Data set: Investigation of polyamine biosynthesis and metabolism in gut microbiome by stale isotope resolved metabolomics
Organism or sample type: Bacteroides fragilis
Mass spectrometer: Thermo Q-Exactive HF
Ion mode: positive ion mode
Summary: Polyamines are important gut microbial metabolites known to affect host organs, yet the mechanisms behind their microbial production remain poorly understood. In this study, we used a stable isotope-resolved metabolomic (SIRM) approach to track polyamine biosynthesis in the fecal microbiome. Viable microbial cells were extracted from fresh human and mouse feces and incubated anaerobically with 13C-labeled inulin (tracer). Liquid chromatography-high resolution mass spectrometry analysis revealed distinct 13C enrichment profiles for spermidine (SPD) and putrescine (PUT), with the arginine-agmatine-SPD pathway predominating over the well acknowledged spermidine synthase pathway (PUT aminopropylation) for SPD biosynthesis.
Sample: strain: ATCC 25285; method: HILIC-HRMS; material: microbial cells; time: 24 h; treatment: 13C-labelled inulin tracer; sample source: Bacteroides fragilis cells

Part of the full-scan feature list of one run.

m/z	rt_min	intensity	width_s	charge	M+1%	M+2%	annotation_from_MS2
348.3105	2.31	4.3e6	15	1	22	-
217.1182	2.31	3.7e6	21	1	11	-
118.0864	2.31	3.6e6	6	-	-	-
199.1076	2.31	3.5e6	13	-	-	-
149.0233	2.31	3.1e6	18	1	9	-
235.1188	2.37	1.2e7	13	1	11	-	C11H15N4O2+
256.2632	2.37	8.9e6	40	1	17	-	Palmitamide, C16H33NO [M+H]+
213.1232	2.37	5.6e6	21	-	-	-
118.0864	2.45	5.1e6	9	-	-	-
130.1591	2.45	3.0e6	32	-	-	-
104.0709	2.46	3.4e6	15	1	6	-
212.0950	2.51	9.8e6	40	-	-	-
120.0809	2.51	8.5e6	6	1	8	-	C8H10N+
166.0862	2.52	5.7e7	11	1	10	-	C9H12NO2+
118.0864	2.52	5.5e6	5	-	-	-
120.0809	2.54	7.8e6	4	1	9	-
209.1032	2.56	3.8e6	14	1	12	-	C9H13N4O2+
102.1280	2.59	1.8e7	25	-	-	-
327.3366	2.59	3.8e6	33	1	21	-
118.0866	2.62	6.1e6	3	-	-	-
88.0762	2.64	6.7e6	63	-	-	-
60.0563	2.68	5.0e6	6	-	-	-
132.1019	2.70	8.0e7	15	1	0	-
86.0969	2.70	1.0e7	15	1	6	-
133.1053	2.70	5.5e6	25	1	6	-
150.0583	2.70	5.0e6	27	-	-	-	Methionine, C5H11NO2S [M+H]+
60.0563	2.73	5.0e6	5	-	-	-
102.1280	2.75	1.6e7	15	-	-	-
118.0864	2.75	7.1e6	2	-	-	-
358.3675	2.75	3.4e6	53	-	-	-	C22H48NO2+
60.0563	2.87	6.7e6	9	-	-	-
258.1099	2.91	9.4e6	35	1	10	2	C8H21NO6P+
162.1123	2.97	4.0e6	32	-	-	-	C7H16NO3+
118.0864	3.00	8.2e6	33	-	-	-
330.3363	3.04	9.5e6	62	1	24	-	C20H44NO2+
155.0814	3.04	3.7e6	21	-	-	-	C7H11N2O2+
102.1280	3.05	1.3e7	10	-	-	-
302.3050	3.05	6.3e6	80	1	20	-	C18H40NO2+
215.1389	3.05	6.1e6	16	1	12	-	H-Pro-Val-OH, C10H18N2O3 [M+H]+
60.0563	3.05	1.1e7	8	-	-	-
88.0761	3.09	6.5e6	2	-	-	-
60.0563	3.10	1.2e7	4	1	2	-
60.0563	3.27	1.0e7	4	-	-	-
397.3896	3.27	3.5e6	28	-	-	-
338.3413	3.33	2.9e7	107	1	24	-	C22H44NO+
102.1280	3.38	1.3e7	24	-	-	-
383.3992	3.38	8.4e6	22	1	25	3
88.0762	3.49	1.1e7	24	-	-	-
88.0761	3.53	1.2e7	2	-	-	-
88.0761	3.58	1.3e7	3	-	-	-
88.0761	3.68	1.3e7	6	1	5	-
274.2737	3.74	1.6e7	27	1	17	2
100.0760	3.74	1.4e7	41	1	5	-
118.0864	3.74	3.2e6	11	-	-	-
88.0761	3.75	1.2e7	4	-	-	-
88.0761	3.79	1.4e7	7	-	-	-
163.1327	3.80	1.2e7	42	1	9	1
102.1280	3.82	4.9e6	9	-	-	-
88.0761	3.86	1.3e7	5	-	-	-
231.1701	3.90	5.8e6	14	-	-	-	ValylIsoleucine, C11H22N2O3 [M+H]+
246.2425	3.90	4.8e6	19	1	14	-	C14H32NO2+
114.0915	3.96	4.4e6	13	1	8	-	C6H12NO+
114.0915	4.06	3.9e6	2	-	-	-
272.1852	4.07	2.6e7	10	1	16	1	C14H26NO4+
218.2113	4.07	2.0e7	8	1	13	-
217.1545	4.07	6.1e6	6	1	11	-
246.2061	4.07	4.9e6	8	1	15	-
221.1696	4.07	4.0e6	10	2	29	-
235.1187	4.11	8.1e7	3	1	11	2
202.1799	4.11	7.1e7	4	1	12	-	4-Hydroxy-1-(2-hydroxyethyl)-2,2,6,6-tetramethylpiperidine, C11H23NO2 [M+H]+
215.1389	4.11	6.0e7	3	1	10	1
248.2217	4.11	5.4e7	5	1	13	1
189.1232	4.11	4.8e7	3	1	8	-	C8H17N2O3+
229.1545	4.11	4.3e7	3	1	12	-
219.1338	4.11	2.1e7	3	1	10	-
251.1500	4.11	1.7e7	4	1	13	-
175.1076	4.11	1.5e7	3	1	7	-
118.0862	4.11	1.4e7	2	1	5	3
237.1344	4.11	1.2e7	5	1	12	8
203.1389	4.11	1.1e7	3	1	8	-
246.1446	4.11	1.1e7	8	1	11	4
233.1494	4.11	9.4e6	3	1	12	-
260.1603	4.11	7.3e6	5	1	11	-
263.1387	4.11	5.1e6	5	1	16	-
223.1075	4.11	4.7e6	3	1	14	-	Glycyl-L-phenylalanine, C11H14N2O3 [M+H]+
161.0920	4.11	4.3e6	3	-	-	-
290.1707	4.11	3.9e6	5	1	13	-	C12H24N3O5+
74.0606	4.11	3.7e6	3	-	-	-
333.1553	4.11	3.1e6	5	1	14	-
205.1182	4.11	3.0e6	11	-	-	-
60.0451	4.11	3.0e6	3	-	-	-
166.0861	4.12	2.8e8	10	1	10	-
120.0809	4.12	4.9e7	3	1	8	-	C8H10N+
212.1028	4.12	2.6e7	6	1	11	-	C9H14N3O3+
118.0864	4.12	1.1e7	3	1	7	4
286.1758	4.12	9.8e6	6	1	16	-	C13H24N3O4+
272.1602	4.12	7.9e6	7	1	14	-
102.1280	4.12	6.6e6	11	-	-	-
187.1076	4.12	6.2e6	20	1	9	-	C8H15N2O3+
262.1184	4.12	5.0e6	8	1	16	-	C13H16N3O3+
298.0965	4.12	4.7e6	6	1	10	-	5'-methylthioadenosine, C11H15N5O3S [M+H]+
366.2132	4.12	3.8e6	6	1	22	-
247.1111	4.12	3.3e6	3	-	-	-
279.1337	4.12	3.1e6	10	-	-	-	tyrosyl-proline, C14H18N2O4 [M+H]+
269.1606	4.12	2.9e6	6	1	18	-
343.1973	4.14	4.1e6	7	1	17	-	C15H27N4O5+
329.1816	4.14	3.2e6	9	1	15	-	C14H25N4O5+
100.0760	4.15	8.9e6	53	-	-	-
328.1388	4.20	5.9e6	8	1	20	-
294.1544	4.21	1.2e7	8	1	14	2
201.0869	4.23	3.0e6	9	1	9	-
130.0499	4.26	7.3e6	4	-	-	-
244.1291	4.31	3.9e6	19	1	12	-	C10H18N3O4+
86.0969	4.36	3.4e6	4	-	-	-
120.0809	4.41	1.1e7	5	-	-	-	C8H10N+
118.0865	4.41	5.8e6	9	-	-	-
86.0969	4.41	3.7e6	4	-	-	-
130.0499	4.42	2.1e7	11	1	6	1
259.0923	4.42	3.2e6	14	1	13	-	C10H15N2O6+
118.0864	4.45	6.3e6	2	-	-	-
268.1038	4.46	1.6e7	14	1	12	-
130.0499	4.48	1.8e7	4	-	-	-
118.0864	4.48	5.5e6	4	-	-	-
120.0809	4.52	1.1e7	5	-	-	-
136.0617	4.53	2.4e7	3	-	-	-	C5H6N5+
114.0664	4.53	6.5e6	5	-	-	-
118.0864	4.55	5.1e6	6	-	-	-
338.3413	4.56	1.6e7	75	1	24	3	C22H44NO+
102.1281	4.56	4.1e6	39	-	-	-	C6H16N+
209.1031	4.62	3.4e7	15	1	10	-	C9H13N4O2+
230.1134	4.62	1.2e7	42	-	-	-	C9H16N3O4+
88.0762	4.62	6.4e6	6	-	-	-
118.0864	4.62	4.9e6	12	-	-	-
136.0617	4.66	8.1e7	12	1	0	-	C5H6N5+
137.0651	4.66	4.7e6	12	-	-	-
86.0969	4.71	3.9e6	16	-	-	-
217.0818	4.71	3.1e6	22	1	9	-	C8H13N2O5+
120.0809	4.74	1.9e7	14	-	-	-	C8H10N+
115.0697	4.77	4.6e6	6	-	-	-
227.1249	4.78	1.1e7	12	1	10	-
86.0969	4.78	4.2e6	5	-	-	-
451.4001	4.78	3.4e6	14	1	27	6
202.1800	4.79	1.4e7	36	1	12	-
114.0663	4.82	1.1e8	13	1	5	-
118.0864	4.86	3.9e6	6	-	-	-
121.0843	4.87	2.9e6	13	-	-	-
217.1181	4.88	8.9e6	31	1	11	-	C9H17N2O4+
118.0863	4.90	4.1e6	2	-	-	-
120.0809	4.96	3.5e7	16	1	7	1	C8H10N+
503.4201	4.96	4.8e6	29	1	37	7	C31H55N2O3+
166.0861	4.98	2.6e8	28	1	10	-	C9H12NO2+
88.0761	5.03	6.7e6	6	-	-	-
114.0664	5.06	1.6e7	4	-	-	-
187.1076	5.12	1.5e7	17	1	9	-	C8H15N2O3+
302.1245	5.19	5.2e6	11	1	17	2	C14H16N5O3+
137.0457	5.25	2.7e7	14	1	6	-
268.1402	5.25	6.8e6	15	1	12	-	C11H18N5O3+
88.0762	5.25	6.4e6	11	-	-	-
176.0917	5.29	1.5e7	31	1	8	1	C7H13NO4 [M+H]+
118.0864	5.29	7.1e6	26	-	-	-
280.1388	5.29	4.8e6	16	-	-	-	C11H22NO7+
74.0606	5.30	5.6e6	9	-	-	-
244.1290	5.34	1.6e7	15	1	11	-	C10H18N3O4+
212.1028	5.34	4.6e6	14	1	10	-
175.0713	5.34	2.9e6	31	1	7	-
195.0876	5.35	9.7e6	16	1	8	-	C8H11N4O2+
148.0967	5.35	3.0e6	21	1	8	-	C6H14NO3+
74.0606	5.36	6.1e6	9	1	3	-
301.1503	5.42	8.4e6	11	1	13	2	C12H21N4O5+
118.0864	5.43	7.5e6	11	-	-	-
86.0969	5.45	2.9e7	12	1	6	-
150.0583	5.49	3.8e6	24	-	-	-	Methionine, C5H11NO2S [M+H]+
274.1394	5.49	3.4e6	11	-	-	-
284.1350	5.49	3.2e6	18	-	-	-
86.0969	5.51	4.0e7	3	-	-	-
87.1002	5.54	3.0e6	5	-	-	-
115.0868	5.59	2.7e7	12	1	6	-	C5H11N2O+
132.0958	5.60	4.3e6	10	-	-	-
132.1089	5.60	2.9e6	7	-	-	-
132.1017	5.63	5.8e8	21	1	5	-	C6H14NO2+
86.0969	5.63	6.6e7	7	1	6	-
133.1052	5.63	4.5e7	3	1	3	1
100.0760	5.63	6.3e6	7	-	-	-
88.0761	5.63	5.3e6	16	-	-	-
147.0763	5.63	5.3e6	20	1	6	-	C5H11N2O3+
253.1292	5.64	4.1e6	9	1	13	-
221.0919	5.64	3.3e6	11	-	-	-
150.0583	5.66	9.1e6	6	-	-	-	Methionine, C5H11NO2S [M+H]+
132.1064	5.66	3.0e6	10	-	-	-
132.0964	5.67	4.1e6	14	-	-	-
133.1052	5.68	3.8e7	15	-	-	-
86.0969	5.72	5.7e7	11	-	-	-
150.0583	5.73	1.9e7	4	-	-	-	Methionine, C5H11NO2S [M+H]+
86.0969	5.74	5.0e7	2	-	-	-
173.0920	5.77	8.5e6	62	1	8	-	C7H12N2O3 [M+H]+
100.0760	5.77	6.9e6	5	-	-	-
88.0761	5.77	5.8e6	4	-	-	-
213.0980	5.77	4.0e6	17	1	10	-
115.0868	5.79	4.6e6	5	-	-	-	C5H11N2O+
133.0317	5.79	4.5e6	4	-	-	-
469.4359	5.81	7.3e6	54	1	29	-
133.0317	5.83	7.0e6	2	-	-	-
88.0761	5.84	5.1e6	5	-	-	-
86.0969	5.87	4.8e7	11	1	6	-
100.0760	5.87	6.5e6	9	-	-	-
166.0862	5.94	7.7e6	2	1	9	-
104.0531	5.94	5.5e6	7	-	-	-	C4H10NS+
150.0582	5.97	2.3e8	15	1	6	5
133.0317	5.97	2.3e7	15	1	6	4
116.0708	6.08	3.6e6	4	-	-	-	C5H10NO2+
258.1810	6.09	1.5e7	15	1	15	-
184.0637	6.09	6.5e6	23	-	-	-
203.1025	6.09	2.9e6	36	1	11	-	C8H15N2O4+
225.0980	6.10	1.2e7	17	1	9	1	C9H13N4O3+
244.1290	6.10	8.0e6	38	1	14	-	C10H18N3O4+
112.0508	6.10	5.5e6	14	1	4	-	C4H6N3O+
86.0969	6.12	1.5e7	2	-	-	-
86.0969	6.14	1.5e7	7	-	-	-
213.1232	6.19	1.2e7	49	-	-	-	C10H17N2O3+
100.0761	6.19	8.1e6	76	-	-	-
60.0563	6.19	6.2e6	6	-	-	-
60.0563	6.24	5.4e6	2	-	-	-
116.0708	6.27	6.0e6	13	-	-	-	C5H10NO2+
60.0563	6.31	5.0e6	5	-	-	-
205.0969	6.33	1.4e8	17	1	13	-	C11H13N2O2+
188.0705	6.33	3.4e7	17	1	12	1
159.0916	6.33	5.0e6	10	-	-	-	C10H11N2+
409.1865	6.34	6.7e6	12	1	25	4	C22H25N4O4+
166.0862	6.36	2.9e6	5	1	12	-	C9H12NO2+
88.0762	6.39	6.0e6	28	-	-	-
72.0814	6.39	4.2e6	5	-	-	-
138.0549	6.40	1.1e7	17	1	8	-	C7H8NO2+
258.1099	6.40	4.4e6	50	-	-	-	C8H21NO6P+
129.1023	6.43	8.4e6	14	-	-	-
60.0563	6.49	6.3e6	10	1	1	-
212.0950	6.49	4.9e6	55	-	-	-	C7H18NO4S+
339.3449	6.49	4.3e6	50	-	-	-
102.1281	6.49	3.4e6	12	-	-	-
116.0708	6.50	1.0e7	13	-	-	-	C5H10NO2+
72.0814	6.55	6.2e6	10	-	-	-
60.0564	6.55	5.8e6	4	-	-	-
102.1281	6.55	3.1e6	20	-	-	-
129.1024	6.56	3.4e6	7	-	-	-
60.0564	6.60	5.5e6	4	-	-	-
72.0814	6.61	8.1e6	4	-	-	-
60.0564	6.64	5.9e6	11	-	-	-
118.0864	6.65	1.1e8	12	-	-	-
116.0708	6.66	1.6e7	10	-	-	-	C5H10NO2+
72.0814	6.68	1.1e7	4	-	-	-
148.0967	6.74	6.4e6	19	1	8	-	C6H14NO3+
119.0899	6.80	1.3e7	2	-	-	-
88.0761	6.82	5.0e6	3	-	-	-
455.4202	6.83	6.5e6	32	1	29	-
72.0814	6.84	2.4e7	11	-	-	-
88.0762	6.87	5.2e6	7	-	-	-
72.0814	6.89	2.7e7	3	-	-	-
72.0814	6.91	3.0e7	3	-	-	-
118.0863	6.94	3.1e8	24	1	6	1
116.0708	6.97	4.5e7	12	-	-	-	C5H10NO2+
72.0814	6.98	2.8e7	2	1	5	-
119.0898	6.98	1.9e7	2	1	8	1
72.0814	7.01	2.7e7	4	-	-	-
119.0897	7.01	1.8e7	4	-	-	-
130.0863	7.02	2.0e7	14	-	-	-	C6H12NO2+
88.0762	7.02	5.5e6	7	-	-	-
60.0563	7.02	3.7e6	4	-	-	-
117.0742	7.07	5.3e6	2	-	-	-
60.0563	7.11	4.1e6	5	1	2	-
72.0814	7.15	1.1e7	5	-	-	-
119.0898	7.15	7.3e6	5	-	-	-
117.0742	7.17	1.3e7	5	-	-	-
70.0658	7.17	3.6e6	2	-	-	-
72.0814	7.21	5.4e6	3	-	-	-
132.1019	7.21	3.9e6	9	-	-	-
100.0760	7.23	7.3e6	9	-	-	-
88.0762	7.23	5.7e6	9	-	-	-
117.0743	7.24	2.3e7	3	-	-	-
70.0658	7.25	6.2e6	5	-	-	-
60.0563	7.25	4.7e6	4	-	-	-
453.4046	7.31	4.4e6	30	1	33	-	C27H53N2O3+
60.0563	7.31	3.8e6	6	-	-	-
70.0658	7.33	8.5e6	10	-	-	-
116.0656	7.34	3.4e6	10	-	-	-
121.0875	7.35	6.3e6	8	-	-	-
116.0706	7.41	5.5e8	23	1	7	1	C5H10NO2+
231.1338	7.41	1.0e7	16	1	11	-	C10H19N2O4+
100.0760	7.41	7.0e6	6	-	-	-
121.0875	7.41	6.6e6	12	-	-	-
189.1233	7.41	3.9e6	22	-	-	-
70.0657	7.48	7.5e6	3	-	-	-
60.0563	7.51	3.7e6	4	-	-	-
116.0757	7.52	3.1e6	12	-	-	-
100.0762	7.55	6.1e6	4	-	-	-
60.0563	7.55	4.5e6	2	-	-	-
118.0864	7.56	7.5e6	7	-	-	-
158.0924	7.60	1.2e7	5	-	-	-	C6H12N3O2+
100.0761	7.61	6.8e6	5	-	-	-
182.0811	7.62	9.8e7	18	1	10	1
165.0546	7.62	7.3e6	18	1	10	-
136.0757	7.63	5.1e6	18	1	9	-	C8H10NO+
60.0563	7.64	5.4e6	2	-	-	-
118.0864	7.69	6.2e6	11	-	-	-
166.0532	7.70	2.2e7	16	1	5	5
158.0924	7.70	1.6e7	11	1	7	1	C6H12N3O2+
100.0760	7.70	7.4e6	79	-	-	-
88.0762	7.70	5.8e6	5	-	-	-
60.0563	7.70	5.7e6	4	-	-	-
102.1281	7.70	4.4e6	42	-	-	-
260.1967	7.76	5.1e6	20	1	14	-	C12H26N3O3+
162.1123	7.77	7.5e7	20	1	8	-	C7H16NO3+
60.0563	7.77	5.0e6	4	-	-	-
60.0563	7.84	5.6e6	8	1	1	-
146.1175	7.85	4.4e6	17	1	9	-	C7H16NO2+
160.1331	7.85	3.2e6	18	1	10	-	C8H18NO2+
88.0762	7.86	5.6e6	17	-	-	-
102.1281	7.86	4.6e6	19	-	-	-
189.0869	7.86	3.2e6	24	-	-	-	C7H13N2O4+
256.0813	7.92	1.0e7	16	1	12	-
60.0563	7.94	5.6e6	7	-	-	-
247.1287	7.96	3.7e6	22	-	-	-	C10H19N2O5+
313.1741	8.03	2.9e6	18	2	33	-
88.0762	8.08	5.5e6	3	-	-	-
104.0709	8.14	5.6e6	23	1	5	-	C4H10NO2+
60.0563	8.14	4.4e6	8	-	-	-
175.1077	8.16	7.1e6	24	-	-	-	C7H15N2O3+
102.1281	8.17	4.4e6	6	-	-	-
338.3413	8.18	1.8e7	88	1	24	-	C22H44NO+
118.0864	8.18	4.8e6	23	-	-	-
60.0563	8.30	3.9e6	8	-	-	-
88.0762	8.30	5.5e6	17	-	-	-
156.0767	8.30	4.7e6	17	-	-	-	C6H9N3O2 [M+H]+
321.1717	8.32	7.7e6	18	2	32	-
102.1281	8.32	4.6e6	18	-	-	-
118.0865	8.35	3.9e6	3	-	-	-
118.0864	8.38	3.8e6	7	-	-	-
168.0767	8.39	5.7e6	54	-	-	-
122.0813	8.39	3.9e6	15	1	4	-
212.0950	8.43	1.1e7	90	-	-	-	C7H18NO4S+
167.0814	8.43	3.2e6	16	1	10	16
74.0606	8.50	3.1e6	6	-	-	-
132.1019	8.54	5.8e6	2	1	8	-	C6H14NO2+
116.0708	8.54	5.6e6	2	1	5	-
118.0864	8.54	4.4e6	7	-	-	-
166.0862	8.54	3.7e6	2	-	-	-
74.0606	8.57	5.2e6	4	-	-	-
120.0656	8.58	1.4e8	18	1	0	-	C4H10NO3+
252.1075	8.58	5.3e6	20	1	12	-	C9H18NO7+
102.1281	8.58	4.5e6	8	-	-	-
104.0709	8.58	3.1e6	8	-	-	-	C4H10NO2+
102.0553	8.61	1.3e7	11	1	5	-
121.0690	8.61	6.9e6	18	1	13	-
246.1810	8.62	1.0e7	15	1	13	-	C11H24N3O3+
74.0606	8.66	4.7e6	11	-	-	-
104.0709	8.70	3.0e6	4	-	-	-	C4H10NO2+
341.6848	8.71	5.2e6	18	2	31	-
110.0715	8.73	3.7e6	7	-	-	-	C5H8N3+
90.0554	8.75	6.2e6	5	-	-	-
104.0709	8.75	2.9e6	5	-	-	-	C4H10NO2+
110.0715	8.78	6.2e6	3	-	-	-	C5H8N3+
146.0811	8.78	4.7e6	9	-	-	-	C6H12NO3+
90.0554	8.79	1.0e7	2	-	-	-
102.1281	8.79	4.8e6	10	-	-	-
284.0255	8.79	4.3e6	22	-	-	-	C8H14NO6S2+
108.0559	8.79	3.9e6	7	-	-	-	C5H6N3+
277.6557	8.83	1.3e7	15	2	25	-
102.1281	8.83	4.7e6	16	-	-	-
146.0811	8.83	4.4e6	4	-	-	-	C6H12NO3+
110.0715	8.85	8.0e6	4	-	-	-	C5H8N3+
108.0559	8.85	5.3e6	5	-	-	-
132.0656	8.85	3.6e6	5	-	-	-
90.0554	8.86	2.2e7	4	-	-	-
247.1399	8.86	4.9e6	15	1	10	-	C9H19N4O4+
132.0767	8.89	4.5e6	4	-	-	-
258.1097	8.90	2.0e8	21	1	9	-	C8H21NO6P+
110.0715	8.91	8.8e6	4	-	-	-	C5H8N3+
90.0554	8.92	5.0e7	3	-	-	-
111.0555	8.93	8.5e6	16	1	5	-	C5H7N2O+
108.0559	8.93	6.1e6	8	1	6	-	C5H6N3+
156.0766	8.94	1.7e8	22	1	7	-	C6H10N3O2+
174.0873	8.94	6.6e6	18	1	7	-	C6H12N3O3+
132.0656	8.95	7.3e6	14	1	6	-	C5H10NO3+
88.0762	8.95	5.5e6	8	-	-	-
90.0554	8.97	7.7e7	3	-	-	-
104.0709	8.99	3.3e6	6	-	-	-
90.0554	9.00	8.5e7	2	1	5	-
108.0561	9.01	3.2e6	4	-	-	-	C5H6N3+
120.0657	9.07	6.6e6	9	-	-	-	C4H10NO3+
110.0715	9.07	6.3e6	6	-	-	-
130.1591	9.08	3.0e6	20	1	9	-
427.3890	9.13	6.3e6	22	-	-	-
90.0554	9.18	1.5e8	5	1	4	1
132.0767	9.18	5.6e7	16	1	5	-	Creatine, C4H9N3O2 [M+H]+
230.0956	9.18	5.0e6	15	1	11	5	C9H16N3O2S+
229.1294	9.19	5.0e6	19	1	10	-
88.0762	9.19	4.9e6	4	-	-	-
90.0554	9.21	1.4e8	8	-	-	-
102.1281	9.25	4.4e6	2	-	-	-
87.0445	9.26	3.6e6	5	-	-	-
129.0659	9.27	1.8e7	12	1	5	1	C5H9N2O2+
88.0761	9.27	5.1e6	5	-	-	-
